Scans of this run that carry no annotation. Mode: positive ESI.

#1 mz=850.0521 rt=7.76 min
m/z (Th): 173.114, 185.108, 186.092, 189.122, 189.150, 495.277, 685.436, 686.443, 808.008, 848.082
RelativeIntensity: 31, 44, 36, 24, 30, 39, 100, 46, 40, 35

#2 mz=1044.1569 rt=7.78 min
m/z (Th): 383.282, 662.443, 664.300, 686.433, 691.416, 691.916, 692.413, 692.924, 693.417, 693.907
RelativeIntensity: 29, 26, 22, 21, 95, 66, 100, 61, 33, 32

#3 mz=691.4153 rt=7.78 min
m/z (Th): 89.956, 101.060, 318.301, 551.325, 684.679, 687.445, 687.787, 688.446, 688.523, 689.445
RelativeIntensity: 12, 11, 13, 12, 13, 49, 11, 100, 11, 21

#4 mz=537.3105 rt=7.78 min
m/z (Th): 122.106, 189.147, 282.272, 321.148, 329.400, 347.148, 380.183, 405.233, 451.263, 537.304
RelativeIntensity: 6, 5, 6, 5, 8, 6, 6, 6, 6, 100

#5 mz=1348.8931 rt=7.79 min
m/z (Th): 685.435, 686.437, 687.438, 688.435
RelativeIntensity: 100, 46, 11, 3

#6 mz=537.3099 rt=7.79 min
m/z (Th): 222.044, 236.144, 250.183, 329.091, 337.771, 347.096, 369.192, 379.776, 497.284, 537.310
RelativeIntensity: 9, 10, 9, 17, 10, 10, 10, 9, 11, 100

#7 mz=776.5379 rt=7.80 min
m/z (Th): 114.092, 383.145, 439.204, 495.264, 496.261, 551.334, 552.338, 607.392, 608.397, 663.452
RelativeIntensity: 43, 25, 70, 91, 64, 61, 41, 100, 30, 27

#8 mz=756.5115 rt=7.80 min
m/z (Th): 53.955, 94.064, 387.259, 423.262, 519.651, 685.444, 686.434, 687.458, 692.435, 754.465
RelativeIntensity: 24, 100, 23, 21, 34, 57, 80, 56, 21, 23

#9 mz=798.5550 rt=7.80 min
m/z (Th): 60.006, 73.950, 120.078, 136.111, 137.108, 217.143, 363.205, 551.323, 578.289, 685.418
RelativeIntensity: 11, 12, 11, 100, 56, 11, 12, 16, 12, 19

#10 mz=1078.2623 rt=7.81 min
m/z (Th): 282.055, 371.095, 411.306, 412.307, 413.284, 415.300, 417.325, 419.279, 685.434, 1078.269
RelativeIntensity: 32, 46, 76, 55, 65, 80, 38, 44, 37, 100

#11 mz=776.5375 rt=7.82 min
m/z (Th): 114.091, 439.207, 440.213, 495.263, 496.273, 551.329, 552.322, 607.394, 608.394, 663.452
RelativeIntensity: 30, 33, 21, 100, 50, 94, 21, 80, 33, 33

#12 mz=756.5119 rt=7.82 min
m/z (Th): 94.066, 254.124, 552.167, 647.418, 663.441, 669.408, 685.435, 686.437, 687.437, 691.927
RelativeIntensity: 73, 17, 17, 25, 28, 17, 100, 66, 50, 25

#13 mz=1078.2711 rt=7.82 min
m/z (Th): 411.306, 412.315, 413.278, 413.305, 415.296, 417.312, 418.310, 419.277, 685.437, 1078.279
RelativeIntensity: 100, 26, 27, 19, 20, 19, 18, 23, 20, 31

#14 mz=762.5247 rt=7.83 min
m/z (Th): 108.037, 440.212, 495.260, 497.264, 551.315, 607.390, 665.440, 685.407, 703.440, 704.433
RelativeIntensity: 34, 37, 100, 37, 67, 67, 40, 41, 46, 40

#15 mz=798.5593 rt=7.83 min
m/z (Th): 134.099, 135.008, 136.112, 136.145, 137.110, 440.208, 495.266, 607.381, 686.436, 796.554
RelativeIntensity: 17, 10, 100, 10, 62, 13, 14, 13, 10, 12

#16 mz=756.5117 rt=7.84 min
m/z (Th): 60.031, 94.066, 592.388, 597.893, 663.284, 685.432, 686.429, 686.524, 687.430, 722.341
RelativeIntensity: 24, 79, 22, 23, 24, 90, 100, 22, 33, 28

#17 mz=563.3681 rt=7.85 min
m/z (Th): 158.159, 198.089, 276.117, 294.927, 340.186, 404.244, 418.326, 470.899, 561.401, 563.371
RelativeIntensity: 27, 23, 25, 23, 29, 29, 24, 35, 45, 100

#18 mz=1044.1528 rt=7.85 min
m/z (Th): 383.279, 591.355, 647.421, 663.441, 685.443, 691.415, 691.911, 692.413, 692.913, 693.407
RelativeIntensity: 26, 23, 43, 21, 23, 100, 57, 41, 54, 42

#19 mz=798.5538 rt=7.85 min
m/z (Th): 134.095, 136.114, 137.072, 137.110, 138.090, 439.200, 495.262, 496.267, 685.434, 686.447
RelativeIntensity: 12, 100, 7, 40, 12, 9, 15, 9, 10, 19

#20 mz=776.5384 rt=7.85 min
m/z (Th): 109.080, 114.091, 383.135, 439.203, 440.204, 495.271, 496.262, 551.320, 607.386, 772.571
RelativeIntensity: 55, 60, 75, 53, 66, 100, 84, 96, 100, 57

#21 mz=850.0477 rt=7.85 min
m/z (Th): 185.108, 186.131, 187.098, 187.126, 190.127, 190.150, 607.390, 685.431, 686.437, 808.007
RelativeIntensity: 50, 25, 23, 23, 37, 21, 20, 100, 62, 70

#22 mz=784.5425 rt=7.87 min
m/z (Th): 107.073, 122.098, 123.097, 124.088, 439.202, 440.210, 495.268, 551.326, 552.328, 607.390
RelativeIntensity: 5, 100, 13, 21, 11, 7, 8, 7, 6, 9

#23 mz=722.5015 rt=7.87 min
m/z (Th): 383.137, 439.202, 495.265, 496.270, 551.327, 552.328, 607.391, 608.395, 685.435, 686.436
RelativeIntensity: 3, 9, 13, 5, 9, 2, 8, 4, 100, 18

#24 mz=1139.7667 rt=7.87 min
m/z (Th): 153.053, 365.190, 475.388, 477.096, 477.318, 478.321, 479.324, 685.432, 686.442, 687.435
RelativeIntensity: 6, 6, 2, 3, 100, 32, 7, 14, 5, 4

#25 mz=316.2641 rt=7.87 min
m/z (Th): 141.021, 143.073, 149.026, 180.083, 196.077, 257.163, 275.159, 287.243, 300.233, 316.261
RelativeIntensity: 22, 23, 22, 23, 22, 22, 24, 27, 64, 100

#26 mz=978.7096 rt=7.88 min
m/z (Th): 313.237, 315.170, 316.262, 317.160, 317.268, 607.393, 620.400, 685.437, 975.739, 976.743
RelativeIntensity: 15, 21, 100, 16, 40, 15, 17, 15, 30, 61

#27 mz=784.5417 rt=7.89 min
m/z (Th): 107.074, 122.098, 123.095, 124.088, 327.074, 439.200, 495.263, 496.269, 551.330, 607.391
RelativeIntensity: 6, 100, 20, 26, 5, 12, 8, 6, 7, 8

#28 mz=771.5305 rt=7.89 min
m/z (Th): 68.916, 98.936, 108.082, 109.077, 439.207, 495.254, 608.390, 663.452, 685.435, 686.424
RelativeIntensity: 11, 13, 100, 54, 14, 11, 13, 15, 34, 17

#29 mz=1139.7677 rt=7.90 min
m/z (Th): 153.056, 171.068, 365.194, 417.302, 477.318, 477.421, 478.321, 479.326, 685.432, 686.437
RelativeIntensity: 8, 7, 4, 5, 100, 3, 34, 10, 5, 4

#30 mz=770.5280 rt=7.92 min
m/z (Th): 108.082, 109.076, 279.238, 315.184, 495.266, 607.394, 608.397, 685.435, 687.439, 728.386
RelativeIntensity: 100, 19, 9, 9, 13, 8, 14, 38, 10, 8

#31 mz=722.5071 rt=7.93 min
m/z (Th): 383.141, 439.202, 495.265, 496.266, 551.328, 607.389, 685.434, 686.437
RelativeIntensity: 3, 5, 11, 3, 6, 3, 100, 18

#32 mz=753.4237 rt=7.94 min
m/z (Th): 94.068, 647.431, 685.437, 685.529, 686.443, 687.432, 691.419, 691.917, 692.908, 751.477
RelativeIntensity: 18, 9, 100, 10, 45, 20, 9, 14, 12, 11

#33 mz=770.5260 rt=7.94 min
m/z (Th): 107.997, 108.082, 109.076, 175.139, 219.186, 495.261, 496.273, 602.404, 685.436, 686.440
RelativeIntensity: 8, 100, 25, 6, 6, 9, 7, 6, 19, 14

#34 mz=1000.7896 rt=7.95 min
m/z (Th): 256.261, 338.341, 339.346, 495.260, 551.326, 607.384, 608.400, 663.450, 664.452, 689.594
RelativeIntensity: 38, 100, 34, 56, 64, 52, 33, 51, 46, 44

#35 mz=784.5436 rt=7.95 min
m/z (Th): 107.073, 122.098, 123.098, 124.088, 439.198, 495.264, 496.268, 551.329, 607.384, 663.462
RelativeIntensity: 3, 100, 13, 17, 5, 11, 4, 5, 6, 5

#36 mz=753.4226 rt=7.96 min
m/z (Th): 93.061, 94.066, 331.169, 609.120, 685.434, 686.438, 687.405, 692.394, 737.467, 750.485
RelativeIntensity: 11, 17, 13, 11, 100, 43, 12, 12, 11, 15

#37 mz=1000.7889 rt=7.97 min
m/z (Th): 337.233, 339.344, 341.257, 439.203, 495.265, 551.328, 552.331, 607.391, 608.397, 663.452
RelativeIntensity: 24, 42, 27, 38, 100, 78, 32, 69, 22, 53

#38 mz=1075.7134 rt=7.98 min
m/z (Th): 301.139, 413.267, 414.268, 685.435, 686.438, 687.443
RelativeIntensity: 3, 41, 9, 100, 49, 10

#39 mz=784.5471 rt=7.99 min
m/z (Th): 122.097, 123.096, 124.088, 301.141, 393.298, 394.303, 395.302, 413.266, 414.266, 495.264
RelativeIntensity: 70, 11, 10, 10, 100, 31, 6, 78, 20, 6

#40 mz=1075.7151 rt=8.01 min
m/z (Th): 301.140, 413.266, 414.270, 415.273, 685.435, 686.438, 687.439, 688.445
RelativeIntensity: 3, 35, 14, 2, 100, 46, 11, 2

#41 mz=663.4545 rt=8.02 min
m/z (Th): 327.079, 383.142, 384.146, 439.204, 440.205, 495.265, 496.267, 551.328, 552.332, 607.390
RelativeIntensity: 35, 76, 17, 82, 25, 100, 35, 42, 20, 14

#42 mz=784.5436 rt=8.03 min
m/z (Th): 122.097, 123.097, 124.088, 219.183, 413.270, 495.259, 496.269, 551.318, 552.338, 663.445
RelativeIntensity: 100, 11, 28, 7, 9, 9, 7, 13, 8, 8

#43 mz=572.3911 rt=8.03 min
m/z (Th): 202.124, 230.118, 248.131, 266.136, 288.121, 400.245, 401.256, 460.265, 512.367, 572.390
RelativeIntensity: 23, 19, 43, 28, 23, 32, 18, 54, 26, 100

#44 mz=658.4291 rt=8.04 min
m/z (Th): 246.149, 310.164, 314.134, 383.140, 439.201, 495.265, 551.327, 598.405, 607.388, 658.428
RelativeIntensity: 20, 15, 15, 41, 70, 100, 32, 19, 23, 35

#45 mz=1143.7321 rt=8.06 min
m/z (Th): 481.282, 482.289, 685.435, 686.437, 687.439, 688.438
RelativeIntensity: 24, 8, 100, 42, 9, 2

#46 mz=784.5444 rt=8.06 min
m/z (Th): 122.096, 123.094, 124.087, 125.093, 325.265, 330.278, 340.954, 439.203, 495.267, 607.382
RelativeIntensity: 100, 25, 28, 17, 16, 37, 13, 19, 26, 24

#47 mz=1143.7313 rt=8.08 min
m/z (Th): 481.283, 482.288, 664.454, 685.435, 686.437, 687.442
RelativeIntensity: 20, 9, 3, 100, 46, 8

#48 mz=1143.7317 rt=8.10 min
m/z (Th): 481.284, 482.285, 483.271, 486.353, 685.433, 686.441, 687.442, 688.449
RelativeIntensity: 25, 4, 2, 2, 100, 30, 10, 3

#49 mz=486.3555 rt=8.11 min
m/z (Th): 262.111, 373.208, 374.227, 375.234, 377.225, 483.283, 483.355, 483.467, 484.371, 486.354
RelativeIntensity: 28, 31, 100, 24, 25, 21, 30, 26, 22, 88

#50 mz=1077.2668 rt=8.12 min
m/z (Th): 149.047, 225.044, 355.070, 356.069, 357.066, 371.102, 429.087, 430.094, 685.431, 1077.270
RelativeIntensity: 17, 17, 33, 32, 20, 20, 19, 18, 19, 100

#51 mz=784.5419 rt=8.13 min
m/z (Th): 122.097, 123.099, 124.085, 305.187, 439.202, 495.259, 568.448, 607.384, 664.453, 781.497
RelativeIntensity: 100, 23, 32, 13, 26, 27, 12, 13, 13, 12

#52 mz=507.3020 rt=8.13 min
m/z (Th): 101.058, 118.087, 123.109, 128.961, 129.991, 148.131, 175.144, 421.258, 505.333, 507.295
RelativeIntensity: 29, 29, 25, 25, 25, 30, 43, 27, 71, 100

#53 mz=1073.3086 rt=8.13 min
m/z (Th): 147.065, 207.031, 281.052, 285.006, 299.063, 341.019, 355.072, 356.071, 359.028, 429.092
RelativeIntensity: 27, 28, 39, 32, 45, 31, 100, 47, 38, 31

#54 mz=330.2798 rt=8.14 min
m/z (Th): 174.093, 230.156, 240.269, 240.291, 258.182, 299.174, 300.234, 314.248, 315.253, 330.280
RelativeIntensity: 4, 4, 5, 4, 6, 3, 10, 31, 21, 100

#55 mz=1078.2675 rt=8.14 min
m/z (Th): 285.010, 299.060, 300.066, 301.053, 355.069, 356.073, 357.068, 359.028, 361.022, 1078.264
RelativeIntensity: 12, 14, 12, 12, 17, 24, 20, 11, 12, 100

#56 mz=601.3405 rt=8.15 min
m/z (Th): 92.060, 107.077, 107.962, 175.925, 244.841, 285.182, 307.210, 562.423, 599.328, 601.340
RelativeIntensity: 4, 4, 4, 4, 4, 4, 4, 4, 27, 100

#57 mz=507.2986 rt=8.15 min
m/z (Th): 108.926, 184.904, 191.109, 349.098, 363.254, 464.310, 469.383, 504.311, 505.332, 507.305
RelativeIntensity: 25, 28, 34, 28, 28, 27, 38, 29, 100, 92

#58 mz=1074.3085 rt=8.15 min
m/z (Th): 267.003, 267.998, 299.062, 341.016, 355.071, 356.073, 357.068, 359.031, 371.105, 429.087
RelativeIntensity: 31, 19, 29, 27, 100, 37, 29, 37, 27, 26

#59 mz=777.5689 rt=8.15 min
m/z (Th): 113.076, 383.138, 495.267, 551.332, 567.338, 607.383, 627.385, 658.602, 680.416, 777.574
RelativeIntensity: 11, 10, 16, 12, 12, 12, 11, 10, 10, 100

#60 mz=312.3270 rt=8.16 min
m/z (Th): 133.099, 153.030, 159.101, 168.048, 170.092, 196.112, 198.131, 240.183, 310.258, 312.327
RelativeIntensity: 31, 28, 26, 31, 30, 44, 31, 27, 36, 100

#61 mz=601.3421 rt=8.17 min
m/z (Th): 98.984, 155.073, 198.094, 262.208, 276.167, 364.351, 583.325, 599.329, 599.383, 601.340
RelativeIntensity: 3, 1, 2, 1, 1, 1, 2, 4, 1, 100

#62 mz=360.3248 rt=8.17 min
m/z (Th): 149.045, 156.083, 161.134, 181.078, 186.091, 228.106, 264.023, 301.195, 327.146, 344.125
RelativeIntensity: 83, 87, 91, 87, 96, 100, 87, 91, 94, 98

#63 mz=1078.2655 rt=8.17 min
m/z (Th): 207.034, 225.049, 355.069, 356.066, 357.067, 358.068, 362.028, 372.112, 373.101, 1078.257
RelativeIntensity: 12, 14, 32, 18, 21, 13, 12, 16, 12, 100

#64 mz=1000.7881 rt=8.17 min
m/z (Th): 439.203, 495.265, 496.263, 497.271, 551.328, 552.328, 607.389, 608.400, 663.455, 664.456
RelativeIntensity: 43, 100, 27, 19, 100, 31, 84, 35, 57, 26

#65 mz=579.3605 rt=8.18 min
m/z (Th): 95.094, 183.024, 259.050, 337.099, 393.161, 394.166, 449.224, 450.225, 505.278, 577.367
RelativeIntensity: 21, 26, 28, 37, 100, 31, 92, 31, 33, 35

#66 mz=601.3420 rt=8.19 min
m/z (Th): 163.159, 322.019, 419.230, 491.920, 557.253, 564.847, 583.344, 598.901, 599.323, 601.340
RelativeIntensity: 7, 8, 7, 8, 8, 8, 7, 7, 21, 100

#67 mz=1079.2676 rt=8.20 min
m/z (Th): 115.844, 129.986, 158.968, 267.002, 355.069, 356.066, 360.027, 432.079, 1077.262, 1079.256
RelativeIntensity: 4, 5, 5, 6, 6, 7, 5, 7, 100, 90

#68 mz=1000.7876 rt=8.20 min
m/z (Th): 439.198, 440.196, 495.264, 496.273, 551.326, 552.328, 607.388, 608.390, 663.453, 664.457
RelativeIntensity: 16, 12, 100, 29, 43, 28, 53, 34, 38, 26

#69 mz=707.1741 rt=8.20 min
m/z (Th): 225.049, 248.179, 268.002, 283.049, 287.021, 341.020, 355.070, 358.068, 703.441, 707.169
RelativeIntensity: 14, 14, 11, 13, 11, 15, 21, 11, 18, 100

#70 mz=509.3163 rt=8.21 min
m/z (Th): 163.118, 175.070, 177.987, 184.892, 318.797, 507.284, 507.320, 507.355, 507.446, 509.315
RelativeIntensity: 6, 6, 7, 6, 7, 6, 12, 9, 7, 100

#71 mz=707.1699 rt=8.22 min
m/z (Th): 223.063, 224.064, 225.071, 283.025, 301.058, 341.042, 355.073, 704.443, 705.478, 707.166
RelativeIntensity: 12, 8, 8, 9, 12, 9, 9, 10, 20, 100

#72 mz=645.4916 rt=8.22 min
m/z (Th): 128.110, 185.120, 367.111, 423.307, 496.366, 509.318, 562.437, 612.612, 642.928, 645.490
RelativeIntensity: 9, 9, 8, 10, 9, 8, 8, 8, 8, 100

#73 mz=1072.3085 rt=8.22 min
m/z (Th): 223.067, 281.052, 299.064, 341.021, 355.070, 356.069, 359.030, 360.031, 371.100, 429.086
RelativeIntensity: 27, 30, 35, 27, 100, 29, 24, 22, 32, 31

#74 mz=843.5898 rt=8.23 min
m/z (Th): 122.104, 178.133, 243.134, 266.142, 702.453, 755.495, 756.495, 757.519, 758.514, 843.589
RelativeIntensity: 21, 20, 28, 19, 30, 100, 31, 46, 31, 41

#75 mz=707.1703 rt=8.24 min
m/z (Th): 223.059, 226.042, 282.055, 286.007, 301.056, 356.072, 357.064, 703.549, 705.508, 707.164
RelativeIntensity: 11, 9, 12, 8, 10, 9, 11, 9, 11, 100

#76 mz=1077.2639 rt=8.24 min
m/z (Th): 281.051, 299.068, 341.020, 355.070, 356.072, 357.068, 359.030, 371.099, 429.091, 1077.260
RelativeIntensity: 13, 13, 15, 36, 26, 16, 19, 12, 15, 100

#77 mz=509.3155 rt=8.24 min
m/z (Th): 95.085, 134.101, 197.132, 210.129, 275.169, 291.876, 356.184, 442.805, 507.327, 509.320
RelativeIntensity: 28, 26, 26, 25, 26, 28, 27, 29, 35, 100

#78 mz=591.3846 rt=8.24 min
m/z (Th): 133.979, 139.074, 285.135, 479.260, 481.271, 550.423, 588.411, 589.413, 589.866, 591.384
RelativeIntensity: 18, 17, 18, 19, 22, 21, 17, 42, 27, 100

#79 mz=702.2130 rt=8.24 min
m/z (Th): 223.065, 281.052, 282.060, 285.008, 299.059, 341.025, 355.072, 359.027, 360.029, 429.095
RelativeIntensity: 100, 61, 61, 69, 77, 51, 70, 71, 65, 56

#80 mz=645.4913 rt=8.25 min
m/z (Th): 122.098, 188.073, 274.123, 308.104, 311.168, 369.800, 441.301, 570.851, 641.920, 645.486
RelativeIntensity: 30, 26, 23, 23, 21, 24, 33, 23, 22, 100

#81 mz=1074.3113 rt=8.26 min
m/z (Th): 281.050, 285.011, 299.062, 341.016, 355.069, 356.071, 357.066, 359.029, 371.102, 429.089
RelativeIntensity: 44, 42, 39, 56, 100, 57, 32, 62, 42, 52

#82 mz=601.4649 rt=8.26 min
m/z (Th): 125.160, 239.166, 328.163, 329.165, 330.175, 431.284, 487.340, 599.451, 599.523, 601.459
RelativeIntensity: 11, 10, 82, 22, 13, 11, 10, 15, 10, 100

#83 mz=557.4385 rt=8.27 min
m/z (Th): 155.830, 169.096, 223.058, 225.040, 231.103, 299.195, 429.418, 555.449, 555.492, 557.437
RelativeIntensity: 10, 8, 10, 9, 8, 9, 8, 27, 12, 100

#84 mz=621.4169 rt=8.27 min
m/z (Th): 311.288, 345.415, 355.122, 504.309, 551.342, 577.480, 619.383, 619.463, 619.479, 621.416
RelativeIntensity: 32, 14, 15, 14, 14, 17, 19, 17, 27, 100

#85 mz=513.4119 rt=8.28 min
m/z (Th): 122.093, 314.128, 315.300, 389.192, 426.815, 475.284, 494.483, 511.389, 511.395, 513.411
RelativeIntensity: 9, 9, 8, 8, 8, 12, 9, 9, 10, 100

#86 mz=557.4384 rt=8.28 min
m/z (Th): 126.090, 137.131, 145.111, 146.093, 223.062, 225.045, 226.045, 530.111, 555.468, 557.440
RelativeIntensity: 12, 12, 12, 12, 11, 17, 11, 12, 14, 100

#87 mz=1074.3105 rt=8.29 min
m/z (Th): 281.050, 285.011, 299.065, 341.016, 355.068, 356.070, 357.071, 359.029, 429.085, 430.092
RelativeIntensity: 21, 24, 23, 14, 100, 29, 14, 26, 18, 15

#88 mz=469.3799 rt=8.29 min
m/z (Th): 147.113, 217.107, 241.103, 286.276, 287.172, 293.170, 301.170, 315.205, 467.515, 469.383
RelativeIntensity: 19, 14, 13, 13, 24, 13, 14, 13, 16, 100

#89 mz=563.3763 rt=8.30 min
m/z (Th): 258.125, 286.754, 331.194, 476.335, 512.539, 521.372, 525.309, 526.326, 561.396, 563.376
RelativeIntensity: 7, 7, 7, 8, 8, 7, 14, 8, 13, 100

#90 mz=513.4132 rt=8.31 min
m/z (Th): 210.164, 243.839, 336.809, 382.301, 384.202, 407.363, 465.438, 501.251, 511.499, 513.411
RelativeIntensity: 6, 6, 11, 9, 6, 7, 7, 8, 6, 100

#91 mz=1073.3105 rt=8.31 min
m/z (Th): 223.064, 266.997, 281.051, 299.063, 341.020, 355.069, 356.071, 359.028, 371.098, 429.086
RelativeIntensity: 35, 41, 72, 77, 43, 100, 44, 60, 55, 55

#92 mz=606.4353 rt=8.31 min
m/z (Th): 135.083, 171.122, 175.115, 223.134, 276.162, 304.154, 322.165, 434.285, 603.412, 604.394
RelativeIntensity: 27, 31, 24, 21, 44, 40, 100, 26, 22, 28

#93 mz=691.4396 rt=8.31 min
m/z (Th): 205.086, 233.080, 251.091, 252.096, 269.097, 290.151, 325.168, 688.484, 689.527, 691.439
RelativeIntensity: 46, 23, 66, 18, 18, 16, 18, 25, 22, 100

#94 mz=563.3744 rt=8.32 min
m/z (Th): 130.077, 131.082, 264.178, 322.176, 363.201, 441.269, 561.311, 561.366, 561.414, 563.376
RelativeIntensity: 15, 15, 16, 17, 16, 15, 23, 33, 19, 100

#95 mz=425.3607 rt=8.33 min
m/z (Th): 95.089, 107.089, 123.080, 130.998, 163.927, 184.887, 230.136, 270.121, 321.265, 425.359
RelativeIntensity: 9, 11, 9, 8, 8, 16, 9, 9, 9, 100

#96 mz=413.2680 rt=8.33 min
m/z (Th): 133.107, 158.978, 202.092, 206.018, 231.233, 243.122, 291.162, 327.250, 344.997, 410.379
RelativeIntensity: 58, 100, 52, 60, 63, 58, 51, 71, 52, 92

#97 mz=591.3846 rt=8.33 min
m/z (Th): 193.050, 282.175, 282.292, 479.256, 531.364, 551.422, 588.885, 589.400, 589.431, 591.386
RelativeIntensity: 56, 50, 51, 100, 88, 63, 52, 87, 76, 83

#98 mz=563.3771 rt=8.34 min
m/z (Th): 123.113, 124.038, 129.993, 172.105, 226.953, 384.374, 439.298, 502.263, 561.392, 563.378
RelativeIntensity: 10, 11, 11, 12, 16, 10, 10, 10, 32, 100

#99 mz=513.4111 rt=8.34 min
m/z (Th): 86.933, 135.112, 147.098, 183.119, 215.784, 473.287, 497.382, 511.345, 511.398, 513.410
RelativeIntensity: 46, 72, 42, 46, 45, 47, 44, 57, 48, 100

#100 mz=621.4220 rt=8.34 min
m/z (Th): 213.123, 213.161, 275.118, 439.193, 495.449, 552.344, 567.311, 619.398, 619.439, 621.419
RelativeIntensity: 22, 13, 19, 14, 15, 14, 20, 28, 34, 100

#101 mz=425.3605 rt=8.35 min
m/z (Th): 107.087, 168.887, 175.155, 189.021, 241.084, 323.091, 381.072, 423.199, 423.329, 425.359
RelativeIntensity: 12, 11, 11, 10, 13, 11, 13, 15, 14, 100

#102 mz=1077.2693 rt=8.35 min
m/z (Th): 281.049, 299.065, 343.018, 355.070, 356.070, 357.066, 359.031, 361.029, 431.088, 1077.256
RelativeIntensity: 24, 23, 12, 50, 18, 19, 15, 13, 11, 100

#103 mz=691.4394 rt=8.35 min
m/z (Th): 187.074, 205.087, 233.084, 251.093, 269.104, 519.296, 579.312, 631.412, 689.502, 691.432
RelativeIntensity: 25, 49, 30, 100, 66, 28, 25, 29, 29, 83

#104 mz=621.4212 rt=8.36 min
m/z (Th): 243.135, 340.367, 356.353, 455.186, 512.304, 537.994, 617.884, 618.435, 619.430, 621.419
RelativeIntensity: 15, 19, 13, 14, 12, 12, 12, 15, 19, 100

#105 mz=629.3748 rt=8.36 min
m/z (Th): 69.958, 90.980, 135.114, 137.132, 276.176, 420.265, 429.219, 517.398, 626.406, 629.371
RelativeIntensity: 14, 16, 15, 13, 16, 14, 16, 15, 18, 100

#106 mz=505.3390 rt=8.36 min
m/z (Th): 112.047, 197.171, 249.054, 347.085, 384.253, 421.225, 465.310, 468.350, 503.302, 503.422
RelativeIntensity: 76, 64, 65, 72, 67, 64, 74, 71, 100, 71

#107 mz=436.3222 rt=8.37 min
m/z (Th): 324.197, 337.206, 351.223, 364.231, 380.258, 381.260, 406.276, 420.289, 421.294, 436.321
RelativeIntensity: 4, 3, 4, 8, 17, 7, 4, 7, 9, 100

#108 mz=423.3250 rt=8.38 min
m/z (Th): 321.145, 352.232, 365.246, 378.253, 391.267, 393.282, 407.291, 408.304, 409.310, 423.326
RelativeIntensity: 7, 4, 4, 5, 4, 16, 24, 8, 4, 100

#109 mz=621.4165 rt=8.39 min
m/z (Th): 214.966, 327.074, 340.364, 495.266, 581.373, 619.350, 619.398, 619.417, 619.429, 621.415
RelativeIntensity: 29, 39, 40, 50, 43, 30, 31, 39, 31, 100

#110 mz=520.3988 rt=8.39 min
m/z (Th): 159.016, 169.102, 173.090, 184.887, 191.110, 232.130, 250.142, 296.149, 324.276, 480.388
RelativeIntensity: 35, 33, 41, 33, 39, 32, 100, 40, 35, 36

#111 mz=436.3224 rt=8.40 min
m/z (Th): 324.195, 351.217, 364.227, 365.238, 380.257, 381.262, 406.276, 420.291, 421.294, 436.321
RelativeIntensity: 3, 3, 3, 2, 15, 7, 6, 12, 6, 100

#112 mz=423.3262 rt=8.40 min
m/z (Th): 349.213, 351.243, 365.236, 391.267, 392.257, 393.275, 394.290, 407.291, 408.301, 423.324
RelativeIntensity: 5, 4, 6, 9, 4, 5, 6, 27, 16, 100

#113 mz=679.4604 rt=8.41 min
m/z (Th): 158.971, 276.789, 279.268, 330.271, 495.253, 551.325, 676.452, 677.445, 677.480, 679.454
RelativeIntensity: 12, 12, 13, 12, 24, 15, 20, 16, 18, 100

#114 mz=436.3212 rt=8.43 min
m/z (Th): 106.982, 120.089, 156.088, 221.099, 234.041, 322.154, 365.225, 380.256, 433.328, 436.320
RelativeIntensity: 35, 25, 27, 30, 25, 26, 45, 26, 30, 100

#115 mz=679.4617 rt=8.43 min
m/z (Th): 151.973, 339.335, 360.067, 389.161, 551.325, 555.361, 642.888, 676.988, 677.456, 679.459
RelativeIntensity: 10, 14, 11, 10, 25, 10, 9, 11, 16, 100

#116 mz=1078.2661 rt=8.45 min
m/z (Th): 266.996, 281.047, 285.009, 299.062, 355.069, 356.070, 357.070, 371.098, 373.096, 1078.262
RelativeIntensity: 8, 9, 8, 13, 14, 11, 12, 9, 7, 100

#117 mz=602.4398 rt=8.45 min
m/z (Th): 161.059, 179.070, 189.052, 207.067, 225.076, 433.257, 493.276, 545.383, 600.428, 602.435
RelativeIntensity: 26, 37, 32, 49, 100, 46, 26, 30, 26, 42

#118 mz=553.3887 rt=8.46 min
m/z (Th): 283.153, 298.349, 440.241, 511.409, 550.330, 550.622, 551.347, 551.436, 551.454, 553.391
RelativeIntensity: 30, 27, 26, 46, 35, 56, 49, 32, 33, 100

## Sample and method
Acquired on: maXis
Run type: standard
Dose: 10 µM
Extract: methanol
Data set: NIH Pharmacologically Active Library
Repository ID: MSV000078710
